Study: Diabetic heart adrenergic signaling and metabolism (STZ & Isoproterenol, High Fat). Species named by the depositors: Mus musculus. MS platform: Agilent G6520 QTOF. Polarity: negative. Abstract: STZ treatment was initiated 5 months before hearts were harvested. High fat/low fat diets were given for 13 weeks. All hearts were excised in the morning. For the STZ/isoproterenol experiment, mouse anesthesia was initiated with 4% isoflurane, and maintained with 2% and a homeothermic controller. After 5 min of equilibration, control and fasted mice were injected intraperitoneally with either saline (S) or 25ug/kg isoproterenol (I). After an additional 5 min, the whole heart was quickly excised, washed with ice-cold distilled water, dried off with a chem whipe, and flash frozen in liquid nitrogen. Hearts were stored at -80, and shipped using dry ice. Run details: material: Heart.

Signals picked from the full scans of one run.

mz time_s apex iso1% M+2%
283.265 25 2.2e3 - -
406.159 45 1.7e3 - -
289.060 53 2.2e3 - -
272.886 64 1.6e3 - -
442.136 79 1.9e3 - -
406.160 91 1.7e3 - -
289.062 92 2.0e3 30 -
285.100 94 2.3e3 - -
599.529 96 2.3e3 - -
431.184 98 1.9e3 - -
388.136 99 4.1e3 - -
502.253 99 2.2e3 - -
517.273 99 2.1e3 51 -
275.110 99 2.0e3 - -
390.133 100 2.1e3 - -
432.264 100 2.0e3 - -
607.380 100 1.6e3 - -
122.970 101 4.7e3 - -
176.048 101 3.2e3 - -
447.272 101 2.3e3 - -
402.144 101 2.3e3 - -
317.099 101 2.0e3 - -
531.281 101 1.8e3 51 -
247.045 102 9.0e3 17 38
345.093 102 8.6e3 21 43
274.055 102 6.2e3 - -
331.108 102 2.8e3 - -
503.274 102 2.6e3 50 52
276.054 102 2.5e3 - -
472.251 102 2.1e3 - -
474.244 102 1.8e3 - -
473.272 102 1.8e3 - -
325.026 103 7.0e3 17 39
487.282 103 4.4e3 - -
339.037 103 3.1e3 21 55
188.942 103 2.9e3 - -
116.968 103 2.6e3 - -
529.289 103 2.5e3 - -
407.282 103 2.5e3 - -
329.096 103 2.4e3 - -
389.129 103 2.1e3 - -
513.291 103 2.0e3 - -
501.263 103 2.0e3 - -
543.290 103 1.6e3 - -
470.257 104 3.0e3 - -
515.279 104 2.6e3 - -
389.133 104 1.9e3 - -
141.019 106 4.7e3 - -
286.912 108 1.9e3 - -
513.283 108 1.8e3 - -
461.275 111 2.4e3 - -
491.260 111 1.6e3 - -
197.809 112 3.6e3 - -
195.812 112 2.7e3 - -
433.296 113 4.4e3 36 -
503.266 113 2.2e3 - -
543.246 113 1.7e3 - -
416.272 114 1.9e3 - -
443.151 114 1.6e3 - -
635.350 114 1.6e3 - -
601.262 115 1.8e3 - -
368.320 117 2.1e3 - -
543.236 118 1.7e3 - -
223.134 120 4.4e3 - -
365.245 120 1.7e3 - -
242.177 121 5.4e4 15 3
157.124 121 4.0e4 11 -
996.011 121 1.5e4 - -
585.336 121 3.1e3 - -
390.295 121 2.6e3 - -
338.334 121 2.5e3 - -
352.322 121 2.4e3 29 -
226.181 121 2.3e3 - -
225.101 121 1.8e3 - -
350.308 122 3.3e3 - -
601.254 122 2.1e3 - -
404.296 122 2.0e3 - -
271.109 122 1.6e3 - -
334.312 122 1.6e3 - -
255.234 123 3.5e4 - -
123.012 123 4.1e3 - -
727.994 123 3.3e3 22 -
428.340 123 1.6e3 - -
997.014 124 3.5e3 29 -
214.146 124 2.8e3 - -
270.208 124 2.4e3 - -
419.178 124 1.6e3 - -
331.269 125 6.3e3 22 -
419.184 125 2.0e3 - -
225.147 125 1.6e3 - -
113.061 125 1.6e3 - -
336.328 126 7.7e4 25 5
283.265 126 4.9e4 20 -
417.323 126 1.8e4 - -
405.158 126 1.7e4 30 16
59.015 126 1.1e4 - -
599.235 126 1.0e4 49 -
389.294 126 1.0e4 - -
256.237 126 7.0e3 - -
793.310 126 5.2e3 61 25
329.289 126 4.6e3 27 -
308.297 126 4.4e3 - -
366.336 126 4.1e3 31 -
345.284 126 3.3e3 28 -
426.358 126 3.3e3 - -
479.178 126 2.8e3 44 -
563.553 126 2.5e3 52 -
581.960 126 1.7e3 - -
401.329 127 1.2e4 - -
223.029 127 8.5e3 19 17
239.061 127 7.1e3 - -
297.049 127 6.8e3 26 21
551.344 127 6.4e3 29 -
641.573 127 5.2e3 59 30
165.041 127 5.2e3 16 -
313.082 127 3.6e3 - -
552.344 127 3.3e3 - -
405.303 127 3.1e3 - -
371.071 127 3.0e3 - -
403.317 127 3.0e3 - -
359.119 127 2.4e3 - -
473.385 127 2.4e3 35 -
701.590 127 2.3e3 59 -
149.009 127 1.6e3 - -
258.921 128 5.4e3 - -
268.802 128 3.5e3 - -
92.929 128 2.6e3 - -
330.919 128 2.0e3 - -
266.804 128 1.9e3 - -
270.798 128 1.7e3 - -
108.997 129 8.9e3 - -
599.529 129 8.5e3 49 40
247.043 129 3.9e3 13 -
411.111 129 3.0e3 - -
1165.258 129 2.7e3 84 55
1163.260 129 1.9e3 112 -
501.216 129 1.7e3 - -
420.285 129 1.6e3 - -
587.321 130 8.8e3 50 59
365.248 130 5.5e3 21 -
1017.222 130 3.3e3 75 53
509.362 130 3.1e3 36 48
1016.225 130 2.6e3 - -
1015.224 130 2.5e3 - -
186.973 130 2.3e3 - -
1090.242 130 1.6e3 109 109
393.278 131 2.1e4 24 41
627.562 131 1.8e3 42 42
737.346 131 1.8e3 60 72
402.316 132 6.3e3 - -
404.306 132 4.3e3 - -
681.533 132 4.2e3 - -
682.527 132 1.9e3 - -
677.550 134 2.4e4 50 61
653.461 136 3.0e3 53 -
982.992 138 4.7e4 21 4
119.036 138 2.1e4 8 -
955.974 139 4.8e5 19 33
709.943 139 5.5e3 21 38
691.978 139 2.5e3 - -
321.076 140 6.0e3 28 45
841.967 140 4.6e3 20 -
991.953 140 2.8e3 26 35
436.283 140 1.9e3 - -
441.134 141 6.4e4 31 45
134.895 141 2.0e4 - -
116.929 141 1.9e4 12 -
635.212 141 7.3e3 47 55
136.892 141 6.5e3 - -
501.102 141 3.6e3 33 46
395.096 141 2.7e3 - -
135.895 141 2.5e3 - -
367.245 141 2.8e4 27 34
505.213 141 2.1e3 - -
593.260 141 2.0e3 - -
651.287 141 1.8e3 - -
563.246 141 1.7e3 - -
577.250 141 1.7e3 - -
559.249 141 1.6e3 - -
519.111 142 1.0e4 44 48
325.035 142 8.1e3 - -
258.922 142 6.0e3 - -
327.033 142 3.4e3 - -
330.921 142 2.4e3 - -
461.181 142 2.1e3 - -
591.253 142 2.0e3 - -
723.324 142 1.9e3 - -
607.261 142 1.7e3 - -
405.157 143 2.4e4 30 -
211.080 143 2.3e4 17 6
331.268 143 1.8e4 23 -
93.035 143 1.6e4 5 -
59.015 143 1.3e4 - -
271.101 143 1.1e4 20 -
289.058 143 6.9e3 24 -
465.129 143 6.5e3 40 -
285.099 143 6.4e3 - -
599.233 143 3.6e3 48 -
391.289 144 2.3e4 24 -
146.029 144 1.9e3 - -
157.123 144 1.7e3 - -
996.010 145 4.6e3 27 -
197.808 146 2.1e3 - -
195.811 146 2.0e3 - -
442.138 154 1.6e3 - -
413.109 155 2.5e3 - -
413.107 159 3.2e3 24 -
255.090 161 4.9e3 21 -
375.133 161 3.8e3 26 -
411.109 163 7.5e3 24 -
141.018 165 1.6e3 - -
247.045 170 2.5e3 - -
248.974 174 1.7e3 - -
421.228 182 5.7e4 25 8
241.074 182 3.9e3 24 -
307.196 188 3.7e3 21 -
337.207 188 2.7e3 22 19
351.222 188 2.2e3 - -
381.233 188 2.1e3 25 -
321.211 188 2.0e3 - -
395.249 189 2.3e3 20 -
293.180 190 7.9e3 16 8
323.192 190 2.7e3 - -
367.231 190 2.5e3 - -
425.260 190 1.8e3 24 -
309.174 191 2.7e3 - -
116.962 191 1.7e3 - -
309.177 192 1.9e3 - -
279.164 193 3.0e3 17 -
426.970 193 1.9e3 - -
134.048 195 6.3e3 - -
265.149 196 9.8e3 15 7
349.207 197 5.3e3 22 12
377.239 197 1.8e3 19 -
339.202 202 2.4e3 - -
325.186 204 9.3e3 21 8
311.170 207 1.0e4 22 9
289.062 207 2.0e3 - -
285.101 211 2.8e3 - -
297.154 212 3.4e3 28 -
249.040 212 1.6e3 - -
89.026 219 2.0e3 - -
465.132 219 1.6e3 42 -
312.045 223 2.0e3 - -
251.097 231 7.8e3 16 -
209.068 232 8.0e3 12 -
245.045 233 4.0e4 10 -
429.136 235 4.3e3 - -
248.974 235 2.2e3 - -
428.138 235 1.8e3 - -
391.019 236 3.3e3 - -
313.042 239 7.6e3 - -
427.129 239 2.7e3 - -
101.026 239 2.3e3 - -
247.042 241 1.7e4 10 -
207.070 256 1.2e4 - -
281.250 257 2.1e3 - -
249.039 257 1.8e3 18 -
297.245 260 3.5e3 22 -
208.072 262 2.1e3 - -
255.234 264 9.5e4 18 2
269.249 266 3.8e3 21 -
241.218 268 4.0e3 - -
283.265 272 1.1e5 21 2
227.203 273 7.1e3 17 -
233.001 279 1.7e3 - -
176.897 284 1.7e3 - -
286.912 284 1.6e3 - -
194.907 286 6.3e3 - -
325.031 289 2.1e3 - -
199.171 294 3.9e3 19 -
286.913 297 1.7e3 - -
208.936 302 3.0e3 - -
325.031 302 2.5e3 - -
248.974 303 1.7e3 - -
313.182 323 1.9e3 30 -
171.140 328 2.5e3 - -
157.124 356 1.1e4 13 -
249.041 374 1.7e3 - -
143.109 392 7.0e3 8 -
959.974 400 1.6e3 - -
249.038 402 1.6e3 - -
136.935 421 1.7e3 - -
129.093 431 2.6e3 - -
270.208 432 1.7e3 - -
233.001 443 1.7e3 - -
289.060 444 2.4e3 - -
175.044 448 2.2e4 - -
272.884 450 1.6e3 - -
115.078 463 4.7e3 12 -
176.046 468 3.1e3 - -
141.017 469 1.9e3 - -
289.062 472 2.1e3 - -
278.153 479 1.9e3 - -
242.177 480 4.1e4 16 2
249.039 491 1.7e3 - -
258.922 499 1.9e3 - -
228.162 510 4.6e3 - -
233.003 511 2.5e3 - -
233.045 511 2.0e3 - -
121.030 523 3.7e3 - -
571.498 528 2.9e3 - -
271.101 539 2.4e3 - -
214.146 541 2.4e3 - -
256.852 543 1.6e3 - -
637.210 546 1.6e3 50 -
198.894 548 1.8e3 - -
345.092 551 1.6e3 - -
233.003 556 2.2e3 16 -
238.886 564 1.7e3 - -
194.910 565 2.8e3 - -
188.940 568 4.1e3 - -
116.965 569 3.4e3 - -
122.969 571 5.7e3 - -
246.899 572 2.5e3 - -
289.065 575 1.6e3 - -
141.018 576 5.8e3 8 -
194.913 576 2.4e3 - -
194.909 579 2.3e3 - -
176.984 583 2.2e3 - -
180.928 584 2.0e3 - -
256.853 595 1.7e3 - -
325.031 597 3.2e3 - -
442.137 597 2.2e3 - -
197.809 598 2.1e3 - -
208.935 601 3.6e3 - -
210.933 601 1.9e3 - -
258.921 601 1.7e3 - -
194.909 602 3.3e3 - -
286.911 602 2.6e3 - -
92.929 603 2.1e3 - -
195.812 604 2.3e3 - -
233.002 608 1.9e3 - -
180.928 613 1.6e3 - -
233.046 615 1.8e3 - -
246.901 622 1.8e3 - -
437.087 645 4.5e3 23 -
232.999 651 1.6e3 - -
405.158 662 2.1e3 - -
327.028 668 2.0e3 - -
249.039 693 3.0e3 - -
116.966 706 1.8e3 - -
255.233 709 1.6e3 - -
234.924 709 1.6e3 - -
325.026 714 4.7e3 22 -
274.054 715 4.0e3 - -
470.257 716 1.6e3 40 -
288.911 720 2.4e3 - -
258.922 721 1.8e3 - -
347.093 730 2.1e3 - -
327.028 731 1.8e3 - -
407.278 736 1.6e3 - -
132.870 736 1.6e3 - -
489.278 740 1.7e3 40 -
345.091 744 4.0e3 - -
327.024 745 2.3e3 - -
339.036 746 1.8e3 - -
388.134 746 1.7e3 - -
258.924 747 1.7e3 - -
258.921 757 1.9e3 - -
339.035 763 1.7e3 23 -
407.283 765 1.8e3 - -
489.282 769 1.9e3 - -
443.135 776 1.7e3 - -
503.276 787 1.8e3 - -
405.160 799 1.7e3 - -
347.093 799 1.6e3 - -
195.812 803 1.7e3 - -
443.133 813 1.8e3 - -
447.275 821 1.7e3 - -
174.957 824 2.4e3 - -
327.027 844 1.7e3 - -
581.366 850 1.6e3 - -
134.897 854 3.4e3 - -
598.013 854 1.6e3 25 52
540.056 855 2.5e5 18 4
662.103 855 2.3e4 27 7
562.037 855 2.1e4 21 5
720.061 855 1.1e4 24 43
194.909 855 4.7e3 - -
619.996 855 2.1e3 22 41
684.084 855 2.0e3 29 -
408.014 855 1.9e3 - -
328.045 855 1.8e3 - -
578.014 856 3.4e3 - -
426.025 856 1.8e3 - -
576.032 856 1.7e3 19 -
196.905 871 1.8e3 - -
434.298 875 2.3e3 - -
272.886 896 1.7e3 - -
463.277 903 2.1e3 - -
287.913 906 2.2e3 - -
581.369 907 2.1e3 - -
435.284 915 1.9e3 - -
441.134 921 1.9e3 - -
463.273 922 2.1e3 - -
272.886 928 1.6e3 - -
473.281 932 1.7e3 - -
174.958 933 1.8e3 - -
447.276 934 2.6e3 - -
